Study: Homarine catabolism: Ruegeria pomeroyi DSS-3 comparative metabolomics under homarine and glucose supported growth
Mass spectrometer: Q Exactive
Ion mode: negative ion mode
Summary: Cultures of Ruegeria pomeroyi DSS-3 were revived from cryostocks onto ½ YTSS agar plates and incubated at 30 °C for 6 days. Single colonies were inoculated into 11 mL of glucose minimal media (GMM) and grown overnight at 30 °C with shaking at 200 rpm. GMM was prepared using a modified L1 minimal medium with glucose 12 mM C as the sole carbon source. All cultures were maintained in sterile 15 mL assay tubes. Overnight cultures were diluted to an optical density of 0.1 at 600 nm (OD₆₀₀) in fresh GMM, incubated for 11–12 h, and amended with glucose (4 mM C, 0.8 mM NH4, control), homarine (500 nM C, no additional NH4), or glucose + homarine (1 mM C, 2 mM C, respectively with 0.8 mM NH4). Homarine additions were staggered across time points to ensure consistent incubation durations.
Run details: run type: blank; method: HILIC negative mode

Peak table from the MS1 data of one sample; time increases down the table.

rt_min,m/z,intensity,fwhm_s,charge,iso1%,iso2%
21.46,157.9083,5.0e4,35,-,-,-
21.48,156.9074,2.1e5,56,-,-,-
21.48,88.0027,1.5e5,279,-,-,-
21.48,61.0040,4.5e4,31,-,-,-
21.48,126.0185,3.5e4,21,-,-,-
21.48,93.0445,3.3e4,16,-,-,-
21.48,102.0183,3.1e4,8,-,-,-
21.49,171.1382,5.8e4,35,-,-,-
21.49,127.0137,4.2e4,15,-,-,-
21.49,181.0722,3.4e4,24,-,-,-
21.49,284.2674,3.3e4,8,-,-,-
21.51,61.0167,1.3e5,8,-,-,-
21.56,199.1697,3.6e4,24,-,-,-
21.58,255.0997,5.2e4,17,-,-,-
21.58,108.0442,4.5e4,8,-,-,-
21.58,248.9730,4.1e4,18,-,-,-
21.58,217.0728,4.0e4,5,-,-,-
21.58,244.0836,3.2e4,15,-,-,-
21.58,226.0730,2.9e4,10,-,-,-
21.61,232.9241,4.4e4,20,-,-,-
21.63,79.0289,4.2e4,13,-,-,-
21.63,77.9683,3.5e4,15,-,-,-
21.63,196.9351,3.4e4,26,-,-,-
21.63,147.0552,3.0e4,6,-,-,-
21.64,235.1211,2.9e4,12,-,-,-
21.66,123.0382,3.3e4,22,-,-,-
21.66,234.8853,2.9e4,7,-,-,-
21.67,227.3249,4.1e4,27,-,-,-
21.67,95.0601,3.1e4,12,-,-,-
21.69,238.8882,3.4e4,38,-,-,-
21.71,85.0030,4.4e4,17,-,-,-
21.71,229.0839,3.8e4,20,-,-,-
21.71,160.0699,3.7e4,6,-,-,-
21.72,148.9608,4.2e4,69,-,-,-
21.72,143.0703,3.7e4,11,-,-,-
21.72,122.0712,3.4e4,35,-,-,-
21.74,123.0300,5.1e4,16,-,-,-
21.74,153.0659,4.8e4,18,-,-,-
21.74,132.0385,3.7e4,8,-,-,-
21.76,61.0166,1.1e5,18,-,-,-
21.76,71.0125,3.4e4,13,-,-,-
21.76,103.0387,3.1e4,24,-,-,-
21.79,115.0289,4.1e4,24,-,-,-
21.79,108.0321,2.9e4,15,-,-,-
21.81,166.9564,9.4e4,98,-,-,-
21.81,165.0184,3.7e4,23,-,-,-
21.81,77.9682,3.2e4,6,-,-,-
21.82,196.0621,4.5e4,29,-,-,-
21.82,174.9538,3.7e4,18,-,-,-
21.82,169.0510,3.4e4,28,-,-,-
21.82,108.0442,3.2e4,14,-,-,-
21.84,164.0649,4.5e4,15,-,-,-
21.84,358.8807,4.1e4,17,-,-,-
21.84,192.0770,3.8e4,13,-,-,-
21.84,181.0722,3.6e4,11,-,-,-
21.84,154.9587,3.4e4,44,-,-,-
21.89,238.8884,4.1e4,8,-,-,-
21.89,117.0197,3.0e4,10,-,-,-
21.90,230.1044,4.4e4,18,-,-,-
21.90,239.1048,2.9e4,9,-,-,-
21.92,320.8955,5.2e4,34,-,-,-
21.95,164.9384,2.9e4,7,-,-,-
21.97,116.9583,4.5e4,49,-,-,-
21.99,101.0231,1.1e5,8,-,-,-
21.99,61.0259,4.1e4,61,-,-,-
22.00,213.0875,4.8e4,23,-,-,-
22.00,117.0446,4.6e4,37,-,-,-
22.00,96.0190,3.7e4,25,-,-,-
22.00,167.0454,3.2e4,18,-,-,-
22.02,61.0165,1.8e5,5,-,-,-
22.02,280.9042,3.2e4,24,-,-,-
22.02,100.9448,3.2e4,10,-,-,-
22.03,123.0300,4.2e4,29,-,-,-
22.03,135.0382,3.8e4,29,-,-,-
22.03,71.0125,3.5e4,7,-,-,-
22.05,61.0142,6.6e4,57,-,-,-
22.05,406.9021,3.1e4,19,-,-,-
22.07,158.0350,6.1e4,24,-,-,-
22.07,117.0197,5.8e4,12,-,-,-
22.07,97.0030,5.5e4,27,-,-,-
22.07,204.0885,5.2e4,34,-,-,-
22.07,189.0410,5.1e4,13,-,-,-
22.07,172.0507,4.4e4,18,-,-,-
22.07,143.0352,4.3e4,66,-,-,-
22.07,226.0728,4.1e4,6,-,-,-
22.07,246.0995,4.0e4,15,-,-,-
22.07,180.0407,3.2e4,43,-,-,-
22.07,220.0834,3.1e4,9,-,-,-
22.07,119.0432,2.9e4,5,-,-,-
22.08,243.0998,3.8e4,34,-,-,-
22.08,185.0461,3.7e4,14,-,-,-
22.10,143.0703,3.7e4,7,-,-,-
22.10,199.1697,3.6e4,31,-,-,-
22.10,196.9351,3.5e4,15,-,-,-
22.11,214.0800,8.2e4,41,-,-,-
22.11,122.0235,3.9e4,30,-,-,-
22.11,61.0092,3.6e4,9,-,-,-
22.13,227.3212,5.1e4,25,-,-,-
22.13,153.0659,5.0e4,14,-,-,-
22.13,176.0820,4.8e4,42,-,-,-
